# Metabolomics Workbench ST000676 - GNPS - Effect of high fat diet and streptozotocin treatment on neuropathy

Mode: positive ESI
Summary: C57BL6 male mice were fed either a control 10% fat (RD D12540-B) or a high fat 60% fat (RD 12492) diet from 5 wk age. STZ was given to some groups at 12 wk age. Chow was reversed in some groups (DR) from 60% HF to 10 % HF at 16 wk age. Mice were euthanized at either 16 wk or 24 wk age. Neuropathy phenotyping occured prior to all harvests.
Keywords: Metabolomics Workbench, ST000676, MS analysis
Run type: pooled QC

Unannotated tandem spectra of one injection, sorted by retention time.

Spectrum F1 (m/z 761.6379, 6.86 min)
    (125.0000,891)
    (184.0729,10000)
    (184.9615,541)
    (185.0753,4030)
    (497.3432,450)
    (759.1617,1893)

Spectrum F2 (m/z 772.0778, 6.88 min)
    (184.0733,10000)
    (185.0764,1214)
    (723.4940,701)
    (724.5016,425)
    (760.5829,4881)
    (761.5861,4359)
    (772.0736,1167)

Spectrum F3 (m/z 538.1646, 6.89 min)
    (264.2694,2368)
    (281.0506,2035)
    (282.0520,1061)
    (283.0513,2915)
    (415.0359,723)
    (417.0366,1580)
    (505.1115,1722)
    (520.5124,5562)
    (521.1425,2351)
    (538.1660,10000)

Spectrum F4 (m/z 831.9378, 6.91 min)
    (184.0732,10000)
    (185.0771,1660)
    (648.5701,5724)
    (649.5162,4714)
    (772.5598,4155)
    (773.5096,6076)
    (810.6022,5690)
    (811.5847,3477)
    (811.6180,3139)
    (811.6828,1597)

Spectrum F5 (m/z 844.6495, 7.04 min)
    (184.0731,1130)
    (659.5964,789)
    (786.6011,10000)
    (844.6482,2939)

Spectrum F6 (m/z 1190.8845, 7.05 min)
    (184.0722,789)
    (749.5147,649)
    (786.6006,7852)
    (787.6095,3857)
    (808.5801,10000)
    (809.5900,3762)
    (809.6182,638)
    (1190.8804,7070)

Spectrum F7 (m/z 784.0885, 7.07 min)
    (184.0731,10000)
    (185.0753,726)

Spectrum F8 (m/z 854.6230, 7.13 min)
    (184.0735,1076)
    (574.5267,119)
    (575.5153,223)
    (576.5205,242)
    (787.6099,184)
    (796.6202,2808)
    (854.6278,10000)

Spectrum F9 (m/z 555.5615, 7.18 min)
    (264.2695,1124)
    (265.2713,2391)
    (266.2752,2020)
    (267.2778,543)
    (519.5267,754)
    (535.5242,767)
    (537.5334,10000)

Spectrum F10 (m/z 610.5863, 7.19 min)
    (59.0629,1287)
    (264.2685,516)
    (313.2692,131)
    (338.2803,116)
    (534.5279,338)
    (574.5547,306)
    (575.4937,1089)
    (592.5650,1019)
    (593.5063,192)
    (610.5881,10000)

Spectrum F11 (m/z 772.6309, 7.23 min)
    (184.0733,1439)
    (264.2689,1531)
    (562.5546,619)
    (574.5570,3101)
    (592.5657,3665)
    (631.5555,1721)
    (754.6199,9229)
    (772.6215,10000)

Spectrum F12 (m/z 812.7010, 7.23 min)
    (125.0003,878)
    (184.0732,10000)
    (184.8568,413)
    (184.9627,586)
    (524.3733,926)
    (528.3446,402)
    (810.0294,2579)

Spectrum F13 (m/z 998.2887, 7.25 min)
    (281.0502,513)
    (341.0168,504)
    (355.0695,1638)
    (371.1007,1847)
    (429.0916,1186)
    (445.1198,1164)
    (503.1081,596)
    (519.1522,202)
    (963.2546,1016)
    (998.2887,10000)

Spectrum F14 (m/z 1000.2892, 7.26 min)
    (355.0707,1013)
    (357.0691,501)
    (371.1031,1006)
    (372.1031,538)
    (373.0989,464)
    (429.0891,590)
    (431.0897,513)
    (445.1207,490)
    (965.2578,1143)
    (1000.2877,10000)

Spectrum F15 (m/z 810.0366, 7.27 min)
    (184.0731,10000)
    (626.5276,1038)
    (750.5004,474)
    (750.5587,702)
    (807.6266,539)

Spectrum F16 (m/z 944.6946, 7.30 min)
    (262.2538,1250)
    (572.5840,507)
    (584.5734,1054)
    (602.5853,8896)
    (620.6064,1892)
    (764.6443,878)
    (813.5953,453)
    (926.6400,493)
    (926.6987,8149)
    (944.7034,10000)

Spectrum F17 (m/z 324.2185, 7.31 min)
    (149.0253,7129)
    (205.0833,4087)
    (279.1579,5566)
    (324.2194,10000)

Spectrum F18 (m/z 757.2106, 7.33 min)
    (184.0724,1990)
    (264.2698,6287)
    (265.2726,1667)
    (559.5572,1741)
    (576.5730,8550)
    (577.5716,2285)
    (594.5826,1404)
    (738.6047,4125)
    (738.6370,10000)
    (739.6299,7981)

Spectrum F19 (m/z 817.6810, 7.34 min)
    (184.0724,2325)
    (465.3445,392)
    (655.6126,178)
    (758.5159,669)
    (759.6318,3350)
    (799.6674,221)
    (817.6738,10000)

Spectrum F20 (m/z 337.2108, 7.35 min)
    (59.0625,10000)
    (279.0851,919)
    (337.2134,5049)

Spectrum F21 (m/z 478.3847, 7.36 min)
    (88.1124,10000)
    (337.2697,1782)
    (337.2921,1007)
    (461.3066,1768)
    (478.3871,8950)

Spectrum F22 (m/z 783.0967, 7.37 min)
    (184.0728,10000)
    (264.2691,1195)
    (598.5445,570)
    (599.5708,1629)
    (602.5878,2357)
    (641.5507,865)
    (723.5475,2193)
    (764.6402,3526)
    (765.6422,1124)
    (783.0959,507)

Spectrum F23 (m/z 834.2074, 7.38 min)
    (184.0717,5911)
    (281.0479,2733)
    (355.0745,7552)
    (371.1009,8227)
    (429.0869,3175)
    (650.5829,10000)
    (651.5499,4061)
    (774.5347,3133)
    (774.5699,8018)
    (775.5869,2999)

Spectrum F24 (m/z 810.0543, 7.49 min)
    (184.0729,958)
    (264.2678,1382)
    (265.2718,921)
    (611.5959,1114)
    (628.6025,643)
    (629.6051,3901)
    (647.6169,468)
    (751.5234,555)
    (791.6571,10000)

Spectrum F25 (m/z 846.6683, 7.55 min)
    (184.0731,1246)
    (661.6113,3838)
    (788.6151,10000)

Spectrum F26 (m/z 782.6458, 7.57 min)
    (184.0731,9472)
    (262.2532,1734)
    (584.5741,937)
    (599.4966,606)
    (602.5864,4159)
    (620.5892,652)
    (723.5068,1208)
    (764.6386,10000)
    (780.0895,499)

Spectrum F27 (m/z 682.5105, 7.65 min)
    (496.2678,717)
    (497.2725,830)
    (552.3264,714)
    (553.3318,1415)
    (608.3895,594)
    (609.3969,2257)
    (664.4544,535)
    (665.4600,10000)

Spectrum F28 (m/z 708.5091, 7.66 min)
    (439.2014,309)
    (495.2643,1437)
    (551.3265,1976)
    (607.3913,2668)
    (663.4537,6494)
    (708.5112,10000)

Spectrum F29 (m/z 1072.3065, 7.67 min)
    (281.0477,247)
    (341.0168,197)
    (355.0714,1157)
    (371.1031,1208)
    (429.0898,793)
    (445.1210,833)
    (503.1045,295)
    (1037.2292,168)
    (1037.2726,718)
    (1072.3063,10000)

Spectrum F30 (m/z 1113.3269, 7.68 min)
    (59.0624,857)
    (810.5912,577)
    (1113.3220,10000)

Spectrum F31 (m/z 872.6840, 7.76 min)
    (184.0720,1336)
    (687.6275,1940)
    (814.6321,10000)

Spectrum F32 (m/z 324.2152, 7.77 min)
    (101.0560,564)
    (149.0225,10000)
    (205.0872,4331)
    (279.1606,6660)
    (307.2513,737)
    (324.2118,6313)

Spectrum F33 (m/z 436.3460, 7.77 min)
    (149.0211,2839)
    (167.0422,853)
    (261.1500,533)
    (279.1611,552)
    (391.2835,6187)
    (395.0954,656)
    (436.3420,10000)

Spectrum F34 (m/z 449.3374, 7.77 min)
    (59.0630,5757)
    (419.3180,1160)
    (449.3387,10000)

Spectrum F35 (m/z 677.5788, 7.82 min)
    (59.0608,1663)
    (369.3453,777)
    (378.2699,472)
    (579.5168,2434)
    (579.5387,4478)
    (617.1800,1205)
    (617.2055,603)
    (621.4363,302)
    (677.5787,10000)

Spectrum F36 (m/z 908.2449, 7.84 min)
    (266.9950,223)
    (281.0527,405)
    (341.0168,497)
    (355.0711,1527)
    (371.1010,1843)
    (429.0845,841)
    (445.1196,1187)
    (503.1107,178)
    (850.6796,237)
    (908.2400,10000)

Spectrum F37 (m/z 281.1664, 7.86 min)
    (121.0302,437)
    (149.0230,6006)
    (150.0267,8149)
    (151.0278,10000)
    (206.0884,1058)
    (207.0910,1948)
    (281.1649,2756)

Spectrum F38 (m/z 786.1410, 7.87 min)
    (184.0735,4417)
    (264.2682,1822)
    (265.2742,1123)
    (575.5880,483)
    (587.5961,917)
    (604.6054,934)
    (605.6059,3635)
    (767.6600,10000)
    (768.6545,647)

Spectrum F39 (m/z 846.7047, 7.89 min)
    (184.0731,1333)
    (661.6127,1846)
    (787.5632,487)
    (787.6619,648)
    (788.6674,10000)

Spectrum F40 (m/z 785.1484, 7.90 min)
    (184.0722,516)
    (264.2671,3655)
    (586.5884,1307)
    (604.6016,4473)
    (605.6054,650)
    (622.6121,594)
    (766.6545,10000)
    (767.6605,2585)

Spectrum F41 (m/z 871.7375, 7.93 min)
    (184.0720,1204)
    (813.6817,10000)
    (871.7268,2783)

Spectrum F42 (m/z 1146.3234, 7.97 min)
    (281.0516,366)
    (341.0183,378)
    (355.0703,1412)
    (371.1012,1466)
    (429.0893,1276)
    (445.1199,1158)
    (503.1085,487)
    (519.1375,237)
    (1111.2925,1550)
    (1146.3286,10000)

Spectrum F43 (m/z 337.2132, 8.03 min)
    (59.0627,10000)
    (279.1015,555)
    (337.2143,6968)

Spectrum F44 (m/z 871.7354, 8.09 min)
    (184.0729,1059)
    (813.6829,10000)
    (871.7354,3208)

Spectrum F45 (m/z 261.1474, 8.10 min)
    (98.9747,10000)
    (99.9810,5656)
    (140.0008,4460)
    (159.0340,1584)
    (261.1472,4062)

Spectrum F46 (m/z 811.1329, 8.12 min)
    (184.0713,5373)
    (262.2469,1038)
    (605.5391,948)
    (627.5922,7099)
    (630.6184,4531)
    (751.5017,981)
    (751.5773,10000)
    (752.6046,2415)
    (792.6726,3708)
    (808.0544,861)

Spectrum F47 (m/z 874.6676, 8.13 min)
    (184.0724,687)
    (689.6420,3323)
    (816.6437,2096)
    (874.6636,10000)

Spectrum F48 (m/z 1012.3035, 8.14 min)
    (237.0828,1150)
    (355.0674,528)
    (355.0865,880)
    (371.0876,659)
    (371.1106,899)
    (429.0912,967)
    (689.6248,735)
    (824.6667,536)
    (963.2565,1159)
    (1012.3180,10000)

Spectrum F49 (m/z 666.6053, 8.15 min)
    (264.2635,544)
    (339.2833,295)
    (340.2936,333)
    (610.3871,603)
    (630.6229,272)
    (631.5498,1031)
    (648.5984,559)
    (648.6310,2712)
    (649.5550,645)
    (666.6117,10000)

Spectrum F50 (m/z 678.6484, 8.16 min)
    (59.0634,922)
    (379.2845,1714)
    (381.3011,2391)
    (383.3088,810)
    (407.3189,1876)
    (461.3668,622)
    (573.4954,1033)
    (601.5220,1033)
    (661.5444,911)
    (678.6488,10000)

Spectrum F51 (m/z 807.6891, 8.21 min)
    (184.0726,463)
    (624.5223,174)
    (624.5948,193)
    (624.6362,515)
    (748.4904,291)
    (748.5585,570)
    (748.6218,1178)
    (751.5250,174)
    (772.6599,158)
    (807.6896,10000)

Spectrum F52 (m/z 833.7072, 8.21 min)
    (184.0723,1196)
    (650.5226,297)
    (650.5710,184)
    (650.5933,250)
    (774.5048,247)
    (774.5537,806)
    (775.6245,295)
    (815.6873,188)
    (816.7190,113)
    (833.6967,10000)

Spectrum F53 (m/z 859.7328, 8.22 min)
    (184.0720,1141)
    (801.6823,10000)
    (859.7236,3601)

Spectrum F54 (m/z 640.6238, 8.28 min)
    (282.2785,335)
    (339.2899,401)
    (340.2890,313)
    (340.3660,201)
    (341.3055,318)
    (343.3148,202)
    (605.5378,2534)
    (622.6165,3679)
    (623.5626,362)
    (640.6196,10000)

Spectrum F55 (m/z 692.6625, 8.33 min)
    (59.0634,657)
    (301.1421,1604)
    (302.1439,1429)
    (413.2659,4529)
    (414.2684,5200)
    (421.3266,314)
    (577.5150,981)
    (657.5762,490)
    (675.5569,447)
    (692.6625,10000)

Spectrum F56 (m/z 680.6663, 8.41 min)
    (439.2079,412)
    (495.2645,1537)
    (551.3282,1885)
    (607.3891,2756)
    (663.4528,10000)
    (680.6690,1342)

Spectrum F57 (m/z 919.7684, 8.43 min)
    (654.6164,787)
    (778.6117,1985)
    (837.6830,10000)

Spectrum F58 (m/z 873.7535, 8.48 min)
    (184.0727,1152)
    (815.6992,10000)
    (873.7515,2722)

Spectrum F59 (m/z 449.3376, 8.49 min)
    (59.0628,5854)
    (369.3042,237)
    (449.3351,10000)

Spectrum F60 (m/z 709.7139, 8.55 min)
    (88.1135,1580)
    (495.2703,558)
    (496.2781,503)
    (551.3273,511)
    (552.3284,590)
    (604.6076,1159)
    (608.3798,764)
    (608.4005,1265)
    (664.4546,3824)
    (709.7111,10000)

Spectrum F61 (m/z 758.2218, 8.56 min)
    (147.0661,137)
    (184.0731,305)
    (221.0843,249)
    (281.0496,1194)
    (341.0197,463)
    (355.0686,355)
    (415.0366,343)
    (429.0872,635)
    (503.1074,1003)
    (758.2222,10000)

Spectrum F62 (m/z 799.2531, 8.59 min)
    (59.0622,3812)
    (59.0803,763)
    (184.0736,10000)
    (369.3385,1908)
    (760.5638,1368)
    (769.3998,2753)
    (781.6215,4160)
    (781.6567,8320)
    (782.5846,8326)

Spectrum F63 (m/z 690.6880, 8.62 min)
    (59.0615,717)
    (184.0730,96)
    (287.2320,181)
    (393.2715,106)
    (575.5115,85)
    (655.5330,136)
    (655.5632,273)
    (690.6791,10000)

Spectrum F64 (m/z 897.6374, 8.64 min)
    (207.9945,245)
    (690.6392,374)
    (778.6105,938)
    (780.6033,270)
    (837.6862,5015)
    (838.5672,236)
    (838.6176,236)
    (839.6912,980)
    (878.6725,226)
    (897.6475,10000)

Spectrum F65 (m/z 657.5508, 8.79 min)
    (356.2875,1469)
    (383.3153,7087)
    (384.3178,10000)
    (411.3486,2063)
    (412.3448,2845)
    (439.3794,1716)
    (440.3805,3138)
    (496.4429,1739)
    (524.4778,2719)
    (552.5056,5271)

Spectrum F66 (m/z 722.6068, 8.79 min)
    (59.0618,881)
    (319.2240,577)
    (369.3503,10000)
    (370.3599,426)
    (607.5750,472)
    (663.4517,581)
    (687.5767,414)
    (705.5026,5073)
    (705.5921,429)
    (722.6117,7714)

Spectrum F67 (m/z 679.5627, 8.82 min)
    (59.0622,1982)
    (293.2153,1839)
    (311.2267,2622)
    (369.3379,2695)
    (369.3542,8041)
    (370.3549,529)
    (511.2602,1242)
    (644.5975,523)
    (661.6766,1237)
    (679.5621,10000)

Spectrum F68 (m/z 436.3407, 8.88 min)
    (71.0878,521)
    (113.1306,815)
    (149.0223,5244)
    (167.0313,1054)
    (167.0527,447)
    (279.1477,496)
    (279.1635,784)
    (391.2841,7383)
    (436.3452,10000)

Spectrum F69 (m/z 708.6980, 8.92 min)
    (59.0626,1537)
    (409.3289,1570)
    (411.3453,1387)
    (435.3440,1143)
    (463.3740,388)
    (547.4711,276)
    (575.5023,1243)
    (603.5312,892)
    (632.6312,501)
    (708.6932,10000)

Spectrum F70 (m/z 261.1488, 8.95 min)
    (71.0864,628)
    (98.9766,10000)
    (140.0052,4406)
    (140.9972,1768)
    (158.9963,2816)
    (159.0244,1877)
    (160.0161,4238)
    (201.0185,1056)
    (219.0829,1102)
    (242.9766,2321)

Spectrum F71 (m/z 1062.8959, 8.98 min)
    (413.2604,949)
    (672.6279,10000)
    (1062.9010,6899)

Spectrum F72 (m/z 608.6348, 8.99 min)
    (268.2986,1735)
    (286.3096,188)
    (340.3587,764)
    (552.3358,176)
    (590.6273,2179)
    (591.3556,205)
    (591.5577,137)
    (591.6122,571)
    (606.4265,185)
    (608.6354,10000)

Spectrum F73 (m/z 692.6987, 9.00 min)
    (59.0627,594)
    (301.1405,3149)
    (302.1424,1702)
    (413.2679,6196)
    (414.2672,10000)
    (577.5093,587)
    (657.5820,652)
    (692.7049,7832)

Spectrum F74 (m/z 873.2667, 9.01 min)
    (59.0619,387)
    (184.0726,533)
    (185.0716,212)
    (688.6246,556)
    (786.6345,149)
    (855.7493,327)
    (856.6937,172)
    (867.7059,347)
    (870.5073,209)
    (873.2670,10000)

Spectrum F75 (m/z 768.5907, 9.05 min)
    (88.1126,162)
    (184.0732,838)
    (621.5919,121)
    (627.5352,130)
    (686.5439,138)
    (686.5668,85)
    (686.6423,1342)
    (709.4730,97)
    (709.5169,86)
    (768.5831,10000)

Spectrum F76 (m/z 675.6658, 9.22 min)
    (360.3521,2788)
    (640.6280,10000)
    (658.6399,400)
    (675.6659,1091)

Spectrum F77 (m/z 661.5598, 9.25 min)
    (147.1174,533)
    (275.1992,893)
    (292.2987,507)
    (293.2105,2230)
    (361.3503,657)
    (363.3632,589)
    (369.3527,10000)
    (640.6322,947)
    (643.6342,8188)
    (661.5643,4158)

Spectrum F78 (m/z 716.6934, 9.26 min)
    (59.0622,2010)
    (714.4039,104)
    (716.6896,10000)

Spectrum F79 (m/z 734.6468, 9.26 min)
    (184.0712,5189)
    (369.3480,8840)
    (461.3648,2818)
    (495.4289,1482)
    (495.4549,1438)
    (517.4237,980)
    (551.5029,10000)
    (671.5629,1745)
    (699.6874,1353)
    (716.6218,1010)

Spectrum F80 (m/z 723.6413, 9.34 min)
    (59.0625,709)
    (88.1126,238)
    (339.2855,85)
    (495.2718,108)
    (551.3302,119)
    (607.3932,421)
    (636.6708,82)
    (663.4514,1963)
    (688.6310,509)
    (723.6396,10000)

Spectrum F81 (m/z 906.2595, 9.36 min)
    (184.0705,96)
    (221.0855,211)
    (281.0495,291)
    (341.0175,374)
    (355.0696,883)
    (429.0885,1290)
    (503.1078,108)
    (577.5244,88)
    (889.2250,105)
    (906.2615,10000)

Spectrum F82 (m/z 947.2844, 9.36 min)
    (59.0632,341)
    (664.5094,80)
    (690.5240,167)
    (859.6836,52)
    (894.6701,66)
    (944.2781,54)
    (947.2874,10000)

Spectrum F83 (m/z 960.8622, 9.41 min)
    (88.1131,585)
    (872.7139,745)
    (873.7149,10000)
    (925.7901,739)
    (943.7419,480)

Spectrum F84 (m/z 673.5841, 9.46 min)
    (175.1452,445)
    (259.2407,464)
    (273.2708,477)
    (305.2418,1038)
    (305.2620,420)
    (367.3353,1197)
    (369.3528,10000)
    (655.6191,738)

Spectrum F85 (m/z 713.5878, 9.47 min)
    (439.3771,3944)
    (440.3814,6257)
    (467.4083,2844)
    (468.4130,5088)
    (495.4412,4447)
    (496.4445,10000)
    (523.4709,992)
    (524.4756,2780)
    (552.5086,509)

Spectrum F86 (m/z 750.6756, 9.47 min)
    (88.1128,1818)
    (451.3784,289)
    (453.3932,517)
    (477.3957,520)
    (491.4091,170)
    (493.4219,290)
    (549.4798,457)
    (561.4865,278)
    (575.5010,333)
    (750.6696,10000)

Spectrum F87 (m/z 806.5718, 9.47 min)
    (184.0735,710)
    (223.0630,289)
    (281.0503,430)
    (341.0204,321)
    (355.0721,483)
    (356.0692,363)
    (357.0686,384)
    (371.1004,525)
    (373.0970,410)
    (806.5702,10000)

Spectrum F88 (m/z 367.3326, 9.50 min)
    (88.1121,10000)
    (89.1160,3684)
    (322.3166,404)
    (367.3367,2461)

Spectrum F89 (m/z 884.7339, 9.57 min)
    (573.4887,2329)
    (575.5018,4399)
    (601.5175,237)
    (625.5203,364)
    (867.7035,1583)
    (884.7421,10000)

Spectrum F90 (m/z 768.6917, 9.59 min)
    (184.0742,1283)
    (468.4103,813)
    (469.4179,670)
    (471.4101,661)
    (577.5007,610)
    (578.5194,866)
    (579.5311,581)
    (627.5415,645)
    (750.7460,867)
    (768.6883,10000)

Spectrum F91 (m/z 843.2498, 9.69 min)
    (545.4566,10000)
    (546.4606,1785)
    (547.4735,4297)
    (571.4702,2922)
    (597.4910,2837)
    (599.5046,4241)
    (600.5025,1051)
    (825.6957,4760)
    (826.7036,1830)
    (843.2383,2144)

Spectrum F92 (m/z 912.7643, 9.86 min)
    (577.5200,461)
    (599.5031,302)
    (601.5189,5244)
    (603.5352,3201)
    (613.4777,385)
    (615.4993,210)
    (625.5206,399)
    (895.7355,2007)
    (912.7706,10000)

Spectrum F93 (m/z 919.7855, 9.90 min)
    (573.4861,6252)
    (574.4908,10000)
    (597.4860,2252)
    (598.4899,4272)
    (600.5046,2259)
    (620.5312,1577)
    (622.4890,2596)
    (624.5059,2198)
    (648.5058,2644)
    (902.7346,6868)

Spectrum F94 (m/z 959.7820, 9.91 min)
    (59.0628,299)
    (664.4564,115)
    (823.6933,105)
    (872.7098,518)
    (874.6907,650)
    (899.6938,1746)
    (900.6844,110)
    (901.7115,877)
    (924.7783,99)
    (959.7883,10000)

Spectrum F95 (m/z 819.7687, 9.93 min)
    (519.4412,4273)
    (520.4453,6428)
    (521.4568,6939)
    (522.4596,10000)
    (546.4606,4691)
    (548.4760,5434)
    (574.4918,5367)
    (576.5075,3791)
    (602.5232,8058)
    (802.7026,3553)

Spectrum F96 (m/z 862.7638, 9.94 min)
    (551.5027,10000)
    (575.5034,668)
    (577.5198,764)
    (589.4835,688)
    (845.7170,2106)

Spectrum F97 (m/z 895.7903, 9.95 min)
    (573.4875,4531)
    (574.4908,8029)
    (596.4743,2640)
    (597.4864,3582)
    (598.4896,7237)
    (599.5023,3191)
    (600.5060,6010)
    (602.5204,2336)
    (624.5059,3000)
    (878.7302,10000)

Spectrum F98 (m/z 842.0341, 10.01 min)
    (88.1125,1022)
    (184.0708,2772)
    (371.1130,4722)
    (536.4962,1262)
    (545.4697,636)
    (549.4772,2554)
    (551.4955,640)
    (553.5126,3204)
    (599.5023,10000)

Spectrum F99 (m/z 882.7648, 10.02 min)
    (561.4885,1185)
    (563.5034,195)
    (585.4888,459)
    (587.5031,395)
    (597.4886,315)
    (599.5034,186)
    (623.5053,322)
    (864.8140,648)
    (865.7220,1172)
    (882.7521,10000)

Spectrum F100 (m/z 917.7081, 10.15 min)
    (88.1126,10000)
    (89.1159,1219)
    (601.5162,928)
    (602.5214,1505)
    (603.5342,1034)
    (604.5369,2404)
    (900.7744,601)
    (917.6949,8416)
